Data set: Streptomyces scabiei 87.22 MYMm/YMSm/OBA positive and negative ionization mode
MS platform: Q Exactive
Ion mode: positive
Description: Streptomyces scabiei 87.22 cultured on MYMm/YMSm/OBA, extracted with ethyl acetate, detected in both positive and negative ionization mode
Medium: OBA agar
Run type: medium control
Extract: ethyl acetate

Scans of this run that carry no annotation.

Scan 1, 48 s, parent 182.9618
mz,intensity
134.999,999
162.994,944
153.009,657
172.978,109
144.983,82
116.988,80
105.004,45
165.008,29

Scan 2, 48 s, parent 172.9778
mz,intensity
162.994,999
134.999,348
153.010,259
172.978,103
105.004,99
144.983,91
145.035,49
131.020,36
123.014,23
116.989,23
163.046,22
90.948,21

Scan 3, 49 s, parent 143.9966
mz,intensity
84.960,999
121.017,499
102.971,315
120.981,296
139.027,228
116.972,67
138.991,53
84.045,49
102.022,47
103.006,42
100.076,39
98.061,35
143.997,34
103.026,33

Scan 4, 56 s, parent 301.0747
mz,intensity
301.075,999
164.921,890
232.908,112
90.978,19

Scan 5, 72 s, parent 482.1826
mz,intensity
140.068,999
273.115,375
96.045,350
272.113,235
210.080,101
97.048,61
241.089,50
97.029,44
74.097,43
369.929,41
200.059,40
266.041,40
97.041,39
80.024,30

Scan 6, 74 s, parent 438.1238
mz,intensity
210.079,999
266.037,178
229.129,153
112.051,140
284.047,126
211.082,49
113.054,36
123.011,34
88.076,28
70.066,28
212.103,23

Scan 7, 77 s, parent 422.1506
mz,intensity
212.074,999
210.079,432
214.079,214
211.083,199
213.079,123
70.066,82
214.157,73
182.112,43
169.134,42
88.076,41
197.129,33
181.108,30
214.113,27
125.007,27

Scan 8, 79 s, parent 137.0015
mz,intensity
116.005,999
86.004,932
107.000,644
76.999,356
95.009,110
79.022,84
108.995,78
120.001,73
97.995,42
107.990,35
110.996,31
99.990,24

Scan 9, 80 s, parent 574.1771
mz,intensity
232.061,999
233.065,653
366.109,548
365.106,369
203.052,179
204.057,111
144.994,91
185.043,73
186.045,44
232.085,28
438.200,28
293.870,27
95.878,23

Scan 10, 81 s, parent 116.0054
mz,intensity
70.066,999
86.004,228
95.009,66
76.999,66
116.005,59
107.000,24
79.022,22

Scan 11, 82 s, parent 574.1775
mz,intensity
232.061,999
233.064,587
366.108,534
365.105,315
203.053,198
144.993,93
185.042,85
204.055,51
186.046,49
210.078,25
366.063,24
459.884,24
160.104,24
262.240,23

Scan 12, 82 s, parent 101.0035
mz,intensity
101.004,999
84.081,116
86.004,49
87.002,42
88.000,39
96.007,30
73.011,24
97.006,19
82.012,17
88.034,16
73.029,15

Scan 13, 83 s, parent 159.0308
mz,intensity
117.003,999
116.006,939
118.002,426
107.998,253
86.004,235
107.000,224
79.022,166
81.018,122
108.997,118
113.071,114
87.002,87
125.011,84
95.009,78
126.008,76

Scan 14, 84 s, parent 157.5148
mz,intensity
116.005,999
107.000,298
86.004,186
79.022,125
125.011,94
95.009,53
76.999,53
97.995,26
108.995,23

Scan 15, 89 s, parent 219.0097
mz,intensity
159.007,999
158.954,704
219.010,423
143.930,61
200.999,55
157.011,48
189.017,35
78.014,33
100.076,26
181.969,25
140.996,23
182.023,22
79.022,21

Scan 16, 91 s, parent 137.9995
mz,intensity
108.017,999
86.004,942
117.003,937
116.005,751
108.995,376
87.002,355
107.998,276
95.009,257
76.999,254
107.000,224
79.022,109
99.011,103
96.007,98
77.997,87

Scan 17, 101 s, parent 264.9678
mz,intensity
127.073,999
139.073,734
204.965,160
176.969,50
116.966,34
85.051,26
97.051,21

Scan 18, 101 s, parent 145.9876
mz,intensity
116.006,999
86.004,305
107.000,281
125.011,98
95.009,93
76.999,83
79.022,77
78.014,66
108.995,34
124.991,32
97.995,27
134.920,25

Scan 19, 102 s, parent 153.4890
mz,intensity
79.022,999
150.951,309
115.982,115
109.011,66
90.948,61
141.016,57
72.938,56
123.009,46
93.037,45
138.951,43
136.076,40
78.014,36
123.992,35
120.940,34

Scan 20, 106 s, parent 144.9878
mz,intensity
79.022,999
123.992,740
134.920,658
114.986,623
115.982,246
90.948,157
116.909,126
72.938,89
108.959,69
70.959,59
99.044,59
71.930,57
121.966,53
86.061,48

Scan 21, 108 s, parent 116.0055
mz,intensity
86.004,999
70.066,520
95.009,307
116.005,280
76.999,273
107.000,92
79.022,91
93.037,69
108.995,40
74.061,33
74.938,21

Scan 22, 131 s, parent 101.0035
mz,intensity
73.011,999
101.006,647
82.012,467
83.050,465
89.003,359
73.029,286
87.002,143
98.008,136
86.004,102
91.017,80
96.007,76
95.010,65
90.001,52
99.006,45

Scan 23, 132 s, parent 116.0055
mz,intensity
70.066,999
86.004,768
93.037,464
95.009,270
74.938,232
116.006,227
76.999,198
92.949,171
75.027,107
79.022,67
107.000,63
98.060,58
110.959,51
71.050,43

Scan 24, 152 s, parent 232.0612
mz,intensity
232.061,999
184.952,195
144.993,180
213.956,136
202.964,117
213.922,104
219.931,40
171.900,33
165.008,32
215.929,31
72.039,30
90.948,29
70.903,28

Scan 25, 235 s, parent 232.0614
mz,intensity
232.062,999
144.993,150
213.922,133
214.087,31
88.958,29
120.967,24
72.081,21
84.045,20

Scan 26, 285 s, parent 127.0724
mz,intensity
81.034,999
109.029,770
127.073,39

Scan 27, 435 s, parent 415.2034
mz,intensity
139.073,999
127.073,337
278.140,336
140.076,225
277.138,201
151.073,157
290.140,140
152.076,122
128.077,48
340.242,42
176.959,38
239.922,37

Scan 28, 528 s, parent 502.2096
mz,intensity
502.208,999
357.136,201
177.056,112
72.082,106
86.097,106
340.227,90
100.077,89
120.081,86
70.066,81
140.068,80
356.132,76
89.061,73
168.064,67
101.080,49

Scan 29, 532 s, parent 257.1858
mz,intensity
212.165,999
257.184,889
95.086,857
86.097,840
84.045,513
151.148,453
197.129,450
146.118,356
109.102,316
81.071,257
169.159,186
97.102,171
194.154,162
196.170,113

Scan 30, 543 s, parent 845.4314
mz,intensity
845.435,999
262.154,192
375.237,135
732.348,134
493.184,108
322.671,83
676.421,79
713.302,72
86.097,71
99.987,65
91.922,64
87.874,60
220.771,60
93.933,59

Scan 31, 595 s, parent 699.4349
mz,intensity
369.195,999
229.075,303
351.184,164
387.205,147
333.173,133
247.085,131
699.435,87
269.106,81
410.222,26
287.116,23
211.064,20

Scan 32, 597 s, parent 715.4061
mz,intensity
245.047,999
385.165,787
367.156,611
349.146,574
267.067,261
369.196,152
275.057,117
285.077,116
229.075,102
243.031,88
279.090,87
273.043,73
227.035,72
331.137,54

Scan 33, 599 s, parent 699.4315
mz,intensity
369.195,999
387.206,200
229.075,182
351.184,130
247.085,99
137.060,87
269.105,68
333.172,59
239.095,53
259.085,46
241.110,38
410.223,33
107.086,31
257.107,28

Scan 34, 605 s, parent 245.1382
mz,intensity
97.102,999
125.096,930
189.112,799
245.136,722
83.086,423
107.086,350
120.081,315
81.070,226
70.066,220
79.055,215
119.086,194
105.070,166
93.070,163
135.080,153

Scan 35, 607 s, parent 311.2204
mz,intensity
311.219,999
293.211,189
275.200,177
95.086,173
81.070,141
93.070,129
107.086,113
79.055,98
125.096,95
121.101,86
123.081,86
109.102,77
91.055,74
296.068,72

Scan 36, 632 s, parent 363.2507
mz,intensity
95.086,999
291.195,996
113.060,926
273.185,894
93.070,859
81.070,854
91.055,766
107.086,726
105.070,699
119.086,662
79.055,603
95.050,579
193.123,525
109.102,490

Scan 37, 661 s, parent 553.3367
mz,intensity
553.334,999
97.102,364
125.096,363
227.128,325
291.195,301
81.071,281
107.086,255
83.086,235
189.112,231
95.086,228
93.070,210
79.055,191
193.122,172
109.102,166

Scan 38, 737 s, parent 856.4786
mz,intensity
502.286,999
501.283,696
378.189,150
666.404,113
214.068,109
539.316,105
379.192,93
95.086,58
109.101,51
81.070,42
133.101,36
196.059,35
93.070,32
79.055,30

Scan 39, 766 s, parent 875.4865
mz,intensity
515.298,999
875.493,462
502.286,174
501.283,119
396.199,115
378.189,94
679.416,82
715.438,81
397.203,72
151.073,69
741.455,69
379.192,61
223.131,55
107.086,37

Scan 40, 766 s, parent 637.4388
mz,intensity
341.206,999
339.191,104
81.071,40
95.086,39
343.223,32
107.086,28
93.071,26
97.102,24
125.096,23
109.102,22
99.081,21

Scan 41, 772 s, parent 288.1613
mz,intensity
288.162,999
183.104,142
182.096,103
197.107,27
180.081,22
106.065,21
167.073,19
181.088,14
168.080,9
196.112,8
165.070,7
270.094,6
273.139,5

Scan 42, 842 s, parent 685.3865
mz,intensity
653.366,999
503.260,210
471.235,184
635.356,171
453.225,129
583.324,96
409.234,78
565.313,70
521.325,69
233.115,53
425.229,53
539.335,48
427.249,48
163.073,42

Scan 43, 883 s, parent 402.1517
mz,intensity
402.149,999
222.074,467
205.083,296
384.186,177
95.086,157
81.070,120
100.076,118
333.134,109
341.674,100
166.132,97
302.229,97
72.092,90

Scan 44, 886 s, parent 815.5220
mz,intensity
815.527,999
537.300,110
81.071,109
93.070,86
107.086,81
519.291,81
95.086,78
91.924,77
79.055,74
85.029,68
121.102,66
109.101,58
91.919,54
97.029,52

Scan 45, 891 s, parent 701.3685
mz,intensity
645.368,999
669.336,731
473.288,103
91.922,102
519.237,100
182.082,76
95.086,68
683.369,62
457.257,62
291.158,61
81.071,57
97.102,56
384.784,50
591.326,48

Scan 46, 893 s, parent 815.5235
mz,intensity
815.533,999
81.071,143
95.086,124
107.086,100
97.029,74
85.029,74
521.302,71
105.070,65
535.282,58
83.086,53
185.118,52
119.086,47
678.578,46
79.055,45

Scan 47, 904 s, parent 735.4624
mz,intensity
735.453,999
81.070,123
95.086,106
91.924,92
400.308,73
379.251,69
83.086,66
428.854,66
121.056,59
394.896,58
369.304,57
402.376,56
341.907,54
219.053,54

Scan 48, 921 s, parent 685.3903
mz,intensity
653.366,999
685.390,263
503.262,190
635.357,170
471.235,145
583.322,114
565.311,68
409.232,65
521.320,59
163.074,59
453.225,57
233.115,52
539.331,51
425.228,43

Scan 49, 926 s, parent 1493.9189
mz,intensity
748.469,999
747.465,951
237.109,110
729.456,73
704.472,62
730.455,60
703.470,45
83.053,43
91.923,31
747.328,26
747.605,23

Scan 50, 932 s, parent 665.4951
mz,intensity
665.499,999
353.229,136
409.257,40
73.945,39
95.086,38
73.941,32
86.097,27
107.086,25
509.622,24
453.260,23
621.662,23
124.119,23
122.843,22
91.922,21

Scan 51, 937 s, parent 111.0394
mz,intensity
88.005,999
97.010,454
100.011,119
79.018,32
87.005,27
78.999,27
106.015,21

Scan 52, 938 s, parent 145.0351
mz,intensity
122.019,999
97.008,146
121.966,102
145.035,52
99.044,30
78.998,23

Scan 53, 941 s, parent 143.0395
mz,intensity
79.019,999
120.024,566
88.024,428
97.008,205
70.013,146
97.077,72
118.968,29
102.013,27
78.998,26
97.029,24
125.023,20

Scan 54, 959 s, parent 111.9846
mz,intensity
89.002,999
98.008,561
70.943,295
88.953,189
100.012,107
70.066,87
106.963,85
88.005,82
94.029,67
84.081,48
95.025,42
94.066,36
97.010,34
84.045,31

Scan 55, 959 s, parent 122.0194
mz,intensity
79.019,999
88.024,374
70.013,219
122.019,176
97.008,57
